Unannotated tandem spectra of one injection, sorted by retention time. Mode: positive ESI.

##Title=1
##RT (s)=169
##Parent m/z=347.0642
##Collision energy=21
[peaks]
347.065, int 100
305.018, int 94
291.003, int 61
57.045, int 16
$$$$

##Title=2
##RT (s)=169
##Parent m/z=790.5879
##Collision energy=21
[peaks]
790.583, int 100
645.707, int 17
517.955, int 19
175.133, int 21
154.109, int 16
117.091, int 34
$$$$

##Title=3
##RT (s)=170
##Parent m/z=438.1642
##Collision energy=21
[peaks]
245.878, int 85
114.003, int 99
69.925, int 83
63.968, int 100
63.034, int 90
59.024, int 92
50.981, int 88
$$$$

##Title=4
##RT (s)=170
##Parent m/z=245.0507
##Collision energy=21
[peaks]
245.051, int 33
231.035, int 100
215.039, int 9
213.024, int 13
203.085, int 43
201.025, int 26
130.041, int 8
94.090, int 10
$$$$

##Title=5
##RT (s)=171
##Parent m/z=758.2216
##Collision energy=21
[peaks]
758.222, int 100
503.108, int 7
429.089, int 15
415.037, int 15
359.028, int 18
355.070, int 15
344.976, int 4
341.018, int 5
299.062, int 31
295.104, int 2
281.052, int 9
239.095, int 8
225.043, int 4
221.085, int 6
203.086, int 14
167.055, int 6
149.045, int 7
139.961, int 2
129.826, int 2
108.077, int 2
95.992, int 2
91.057, int 3
$$$$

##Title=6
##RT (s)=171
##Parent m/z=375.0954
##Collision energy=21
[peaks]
375.096, int 63
309.013, int 10
291.002, int 100
276.986, int 44
272.992, int 8
195.010, int 6
96.985, int 5
62.927, int 6
$$$$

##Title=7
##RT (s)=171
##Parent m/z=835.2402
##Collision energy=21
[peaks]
450.764, int 21
369.807, int 17
357.066, int 18
203.085, int 100
151.042, int 19
119.122, int 21
$$$$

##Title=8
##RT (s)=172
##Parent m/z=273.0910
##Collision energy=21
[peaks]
273.257, int 1
273.222, int 1
273.185, int 1
273.166, int 1
273.091, int 100
$$$$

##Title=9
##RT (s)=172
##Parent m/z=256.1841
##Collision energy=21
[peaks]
256.184, int 100
203.086, int 9
194.010, int 12
88.076, int 4
80.948, int 5
$$$$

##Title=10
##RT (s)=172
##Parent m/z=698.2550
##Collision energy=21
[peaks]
698.255, int 100
577.341, int 13
560.448, int 13
535.076, int 12
521.639, int 14
482.126, int 13
369.123, int 38
295.103, int 21
279.345, int 12
239.095, int 19
238.802, int 12
236.842, int 13
225.043, int 24
221.085, int 22
221.072, int 14
202.059, int 14
93.891, int 12
92.004, int 12
91.008, int 12
$$$$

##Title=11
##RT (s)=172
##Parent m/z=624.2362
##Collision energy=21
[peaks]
624.232, int 100
414.503, int 33
315.056, int 29
311.297, int 36
298.167, int 33
295.103, int 55
239.095, int 50
235.271, int 38
221.084, int 57
166.051, int 34
157.169, int 29
111.085, int 37
$$$$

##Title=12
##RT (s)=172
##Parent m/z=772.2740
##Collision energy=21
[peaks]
772.273, int 21
625.023, int 14
526.925, int 13
413.673, int 16
239.094, int 16
232.868, int 14
202.078, int 100
158.911, int 14
119.987, int 12
99.052, int 13
$$$$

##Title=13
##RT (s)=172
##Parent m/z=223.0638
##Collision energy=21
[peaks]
223.064, int 100
207.030, int 10
202.077, int 69
149.023, int 16
$$$$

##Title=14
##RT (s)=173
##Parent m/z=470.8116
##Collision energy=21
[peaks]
395.371, int 89
353.782, int 87
306.944, int 85
225.912, int 93
219.980, int 100
215.255, int 99
115.118, int 94
99.993, int 89
84.906, int 83
69.103, int 86
57.043, int 88
56.965, int 91
$$$$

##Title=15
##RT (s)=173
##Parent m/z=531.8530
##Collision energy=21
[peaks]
420.805, int 75
303.286, int 100
145.899, int 69
137.944, int 61
65.062, int 86
$$$$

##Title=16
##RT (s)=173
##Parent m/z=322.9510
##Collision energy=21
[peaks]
322.952, int 35
305.210, int 14
281.912, int 57
263.902, int 25
203.085, int 21
202.078, int 100
116.921, int 11
60.903, int 12
$$$$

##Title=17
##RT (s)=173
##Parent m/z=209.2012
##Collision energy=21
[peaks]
209.201, int 100
153.127, int 7
149.024, int 3
140.008, int 2
135.117, int 3
125.097, int 3
95.086, int 3
61.963, int 2
$$$$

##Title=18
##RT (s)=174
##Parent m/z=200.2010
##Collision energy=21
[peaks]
200.201, int 100
140.143, int 14
$$$$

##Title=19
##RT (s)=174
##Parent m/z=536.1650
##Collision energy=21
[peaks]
536.163, int 100
510.905, int 27
473.532, int 31
440.224, int 32
415.034, int 29
363.152, int 30
316.143, int 26
299.062, int 94
163.174, int 24
64.917, int 31
$$$$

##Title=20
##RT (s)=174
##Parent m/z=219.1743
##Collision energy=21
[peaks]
219.174, int 100
203.082, int 8
202.078, int 36
169.901, int 6
56.008, int 5
$$$$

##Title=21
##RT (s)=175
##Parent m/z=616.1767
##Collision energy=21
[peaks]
616.177, int 100
609.480, int 4
515.865, int 5
278.718, int 4
214.784, int 4
211.774, int 5
203.085, int 31
182.013, int 5
81.041, int 5
75.022, int 5
72.891, int 4
$$$$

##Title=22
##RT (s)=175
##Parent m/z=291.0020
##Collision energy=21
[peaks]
291.002, int 100
276.986, int 45
252.825, int 25
221.154, int 59
174.031, int 23
145.070, int 24
143.012, int 23
65.035, int 23
50.077, int 24
$$$$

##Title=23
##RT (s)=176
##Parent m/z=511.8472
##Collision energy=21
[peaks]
462.450, int 100
334.222, int 85
266.027, int 83
236.769, int 93
145.128, int 87
100.042, int 89
$$$$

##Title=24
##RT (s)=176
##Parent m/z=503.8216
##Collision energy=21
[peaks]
502.301, int 82
470.692, int 97
403.266, int 83
262.971, int 91
199.224, int 85
185.031, int 86
183.793, int 85
162.946, int 100
142.111, int 94
60.945, int 89
$$$$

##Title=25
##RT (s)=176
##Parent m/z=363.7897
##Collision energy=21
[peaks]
321.030, int 21
203.086, int 100
112.923, int 18
80.948, int 20
$$$$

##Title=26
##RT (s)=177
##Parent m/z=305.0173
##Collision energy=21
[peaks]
305.018, int 42
291.002, int 42
269.842, int 14
203.086, int 100
164.075, int 15
93.899, int 15
79.966, int 15
$$$$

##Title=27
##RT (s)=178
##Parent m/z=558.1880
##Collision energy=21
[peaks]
354.935, int 87
345.671, int 88
319.062, int 100
234.775, int 98
161.948, int 90
86.902, int 83
62.093, int 84
$$$$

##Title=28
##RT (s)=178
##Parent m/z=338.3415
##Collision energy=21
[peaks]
338.342, int 100
288.259, int 9
272.151, int 9
237.984, int 9
118.888, int 10
100.942, int 13
54.941, int 10
$$$$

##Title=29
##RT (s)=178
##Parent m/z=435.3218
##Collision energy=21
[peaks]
324.275, int 18
203.085, int 100
177.104, int 23
141.908, int 18
$$$$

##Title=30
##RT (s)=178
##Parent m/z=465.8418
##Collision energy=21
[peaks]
376.845, int 19
262.212, int 16
211.777, int 16
203.086, int 100
95.084, int 16
74.097, int 32
$$$$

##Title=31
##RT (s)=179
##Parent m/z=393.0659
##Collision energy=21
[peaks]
387.224, int 17
254.146, int 14
203.085, int 100
158.020, int 14
150.026, int 27
149.023, int 60
88.072, int 19
80.948, int 15
71.086, int 16
61.046, int 15
54.977, int 15
$$$$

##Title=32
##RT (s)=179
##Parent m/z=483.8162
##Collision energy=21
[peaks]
409.332, int 100
347.408, int 91
336.390, int 82
273.044, int 96
212.207, int 87
74.014, int 75
58.997, int 88
$$$$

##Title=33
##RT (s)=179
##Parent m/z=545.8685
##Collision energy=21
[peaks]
434.120, int 85
326.340, int 100
301.094, int 70
120.151, int 76
$$$$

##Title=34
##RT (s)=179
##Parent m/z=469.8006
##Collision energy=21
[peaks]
444.518, int 91
346.170, int 100
253.204, int 95
225.807, int 93
111.974, int 95
$$$$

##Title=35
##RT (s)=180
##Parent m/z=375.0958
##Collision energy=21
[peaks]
375.096, int 64
341.098, int 8
318.969, int 8
291.002, int 100
276.986, int 31
132.926, int 8
111.106, int 8
98.940, int 9
$$$$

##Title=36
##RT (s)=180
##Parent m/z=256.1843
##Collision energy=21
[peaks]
256.184, int 100
203.085, int 12
194.009, int 12
102.091, int 5
$$$$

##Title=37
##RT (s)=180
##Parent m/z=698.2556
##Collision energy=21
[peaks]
698.256, int 100
688.769, int 23
420.939, int 17
369.122, int 27
295.104, int 51
239.095, int 28
225.123, int 17
225.043, int 36
221.085, int 44
164.042, int 14
149.045, int 17
103.007, int 16
$$$$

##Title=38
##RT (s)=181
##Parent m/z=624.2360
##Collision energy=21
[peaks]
624.235, int 100
593.471, int 20
295.104, int 46
283.863, int 22
270.202, int 21
239.094, int 30
230.036, int 21
225.043, int 34
221.084, int 40
210.860, int 19
136.136, int 22
85.920, int 25
$$$$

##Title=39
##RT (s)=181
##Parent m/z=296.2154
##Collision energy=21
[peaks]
296.215, int 100
207.186, int 48
125.107, int 20
109.034, int 6
$$$$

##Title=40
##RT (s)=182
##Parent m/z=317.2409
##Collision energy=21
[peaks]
155.158, int 69
144.018, int 69
102.128, int 100
74.011, int 75
56.918, int 89
$$$$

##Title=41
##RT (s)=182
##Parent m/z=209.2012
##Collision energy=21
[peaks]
209.201, int 100
191.180, int 3
153.128, int 3
149.023, int 3
131.050, int 2
117.154, int 3
59.894, int 2
58.952, int 2
56.967, int 2
54.004, int 2
$$$$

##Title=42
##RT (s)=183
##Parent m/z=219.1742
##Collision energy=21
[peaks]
219.174, int 100
203.086, int 26
148.177, int 4
132.870, int 5
94.962, int 4
52.914, int 4
49.990, int 4
$$$$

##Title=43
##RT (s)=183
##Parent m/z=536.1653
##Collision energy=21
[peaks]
536.166, int 100
370.008, int 43
325.352, int 34
281.051, int 37
270.171, int 31
222.113, int 28
177.219, int 33
168.135, int 28
164.098, int 34
159.172, int 32
123.085, int 32
66.988, int 29
62.921, int 29
58.046, int 33
$$$$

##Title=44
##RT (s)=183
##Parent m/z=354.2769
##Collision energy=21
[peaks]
352.133, int 18
285.009, int 24
203.085, int 100
144.030, int 15
75.936, int 17
63.888, int 17
51.082, int 17
$$$$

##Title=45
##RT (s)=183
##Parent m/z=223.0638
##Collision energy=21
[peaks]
223.064, int 100
216.253, int 11
203.085, int 62
149.024, int 29
59.043, int 10
$$$$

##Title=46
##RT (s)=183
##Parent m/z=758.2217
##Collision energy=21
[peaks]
758.221, int 100
503.108, int 12
429.088, int 13
415.037, int 12
359.029, int 14
355.070, int 13
341.018, int 7
299.062, int 28
281.051, int 8
241.740, int 2
239.095, int 6
225.043, int 5
221.084, int 5
167.056, int 5
149.045, int 5
126.970, int 2
$$$$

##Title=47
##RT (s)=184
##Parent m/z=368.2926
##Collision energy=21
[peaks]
203.085, int 100
183.168, int 15
178.854, int 14
102.890, int 13
99.134, int 13
80.948, int 24
$$$$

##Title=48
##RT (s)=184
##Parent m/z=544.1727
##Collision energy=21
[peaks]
524.396, int 100
500.292, int 88
371.278, int 98
256.908, int 90
171.147, int 90
170.095, int 94
66.972, int 79
63.048, int 77
$$$$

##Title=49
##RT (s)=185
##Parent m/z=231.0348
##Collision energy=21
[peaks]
231.035, int 80
217.019, int 100
203.086, int 24
202.078, int 91
201.023, int 16
137.885, int 13
134.034, int 13
106.867, int 13
92.954, int 12
89.863, int 13
85.929, int 14
58.965, int 13
57.987, int 13
$$$$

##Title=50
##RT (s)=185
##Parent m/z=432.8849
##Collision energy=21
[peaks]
432.884, int 24
393.289, int 15
351.794, int 15
324.174, int 14
250.122, int 15
210.951, int 25
202.078, int 100
161.142, int 13
107.143, int 12
98.984, int 27
71.944, int 15
$$$$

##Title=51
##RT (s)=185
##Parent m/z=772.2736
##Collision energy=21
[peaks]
772.273, int 100
736.839, int 87
719.749, int 76
616.670, int 72
448.213, int 74
368.849, int 68
340.410, int 69
221.084, int 75
190.939, int 64
$$$$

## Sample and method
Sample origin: Homo sapiens; human cytomegalovirus
Instrument: Thermo Orbitrap Exploris 240
This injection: time: 72 hours post infection; treatment: HCMV infection with vehicle (water); material: cultured primary fibroblast cells; strain: primary human foreskin fibroblasts (HFF); method: positive mode, reversed phase C18; sample source: Primary human fibroblast cells (HFF)
Project: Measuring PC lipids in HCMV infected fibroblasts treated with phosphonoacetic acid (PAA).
